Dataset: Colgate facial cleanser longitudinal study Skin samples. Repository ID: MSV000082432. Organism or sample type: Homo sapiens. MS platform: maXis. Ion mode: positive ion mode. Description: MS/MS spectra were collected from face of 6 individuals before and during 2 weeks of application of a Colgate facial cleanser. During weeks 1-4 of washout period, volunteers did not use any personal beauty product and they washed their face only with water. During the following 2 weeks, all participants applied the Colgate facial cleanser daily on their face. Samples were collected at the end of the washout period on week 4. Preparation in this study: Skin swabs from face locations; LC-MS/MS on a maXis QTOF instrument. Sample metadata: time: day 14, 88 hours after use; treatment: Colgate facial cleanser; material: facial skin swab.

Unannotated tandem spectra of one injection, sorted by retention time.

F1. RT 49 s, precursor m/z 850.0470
m/z	Relative intensity
228.912	7
346.985	6
359.946	6
503.947	5
563.965	8
675.989	17
808.007	100
808.992	23
809.997	6
850.049	35

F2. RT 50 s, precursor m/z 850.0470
m/z	Relative intensity
319.937	12
328.967	8
431.935	7
543.961	8
563.974	7
655.979	9
675.973	17
808.002	100
808.997	23
850.051	46

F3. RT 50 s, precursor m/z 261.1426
m/z	Relative intensity
99.043	42
123.085	34
132.102	46
142.055	36
143.116	54
174.992	37
197.132	38
198.111	46
243.138	100
245.093	47

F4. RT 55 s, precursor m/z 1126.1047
m/z	Relative intensity
146.061	4
188.069	44
189.074	4
205.097	100
206.101	14
229.926	2
305.216	2
922.005	20
922.193	2
923.011	10

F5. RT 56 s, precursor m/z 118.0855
m/z	Relative intensity
118.063	13
118.086	100
118.128	22

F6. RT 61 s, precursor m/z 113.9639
m/z	Relative intensity
108.955	100

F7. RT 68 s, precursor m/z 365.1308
m/z	Relative intensity
189.004	23
281.117	33
299.125	35
320.121	24
320.158	22
324.170	23
327.054	28
337.152	22
341.194	23
365.135	100

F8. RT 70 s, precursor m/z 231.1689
m/z	Relative intensity
86.097	100
98.106	55
99.981	48
117.072	54
179.027	52
184.927	28
185.166	53
213.198	30

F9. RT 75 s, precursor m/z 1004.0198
m/z	Relative intensity
84.911	23
157.087	22
316.970	18
453.331	19
456.773	18
521.832	18
839.119	18
872.014	29
943.975	100
944.987	42

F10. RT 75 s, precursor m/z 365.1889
m/z	Relative intensity
137.054	62
167.065	52
171.014	100
185.124	66
200.114	72
233.183	77
283.114	91
317.111	54
319.152	77
343.186	53

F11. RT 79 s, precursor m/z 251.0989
m/z	Relative intensity
120.083	75
141.099	87
151.980	48
155.100	52
184.969	13
197.106	61
206.910	48
245.105	100
247.056	56
247.096	61

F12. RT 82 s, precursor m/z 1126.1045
m/z	Relative intensity
132.081	1
188.070	52
189.073	5
190.075	1
205.097	100
206.100	13
789.987	2
922.008	27
923.011	9
924.026	1
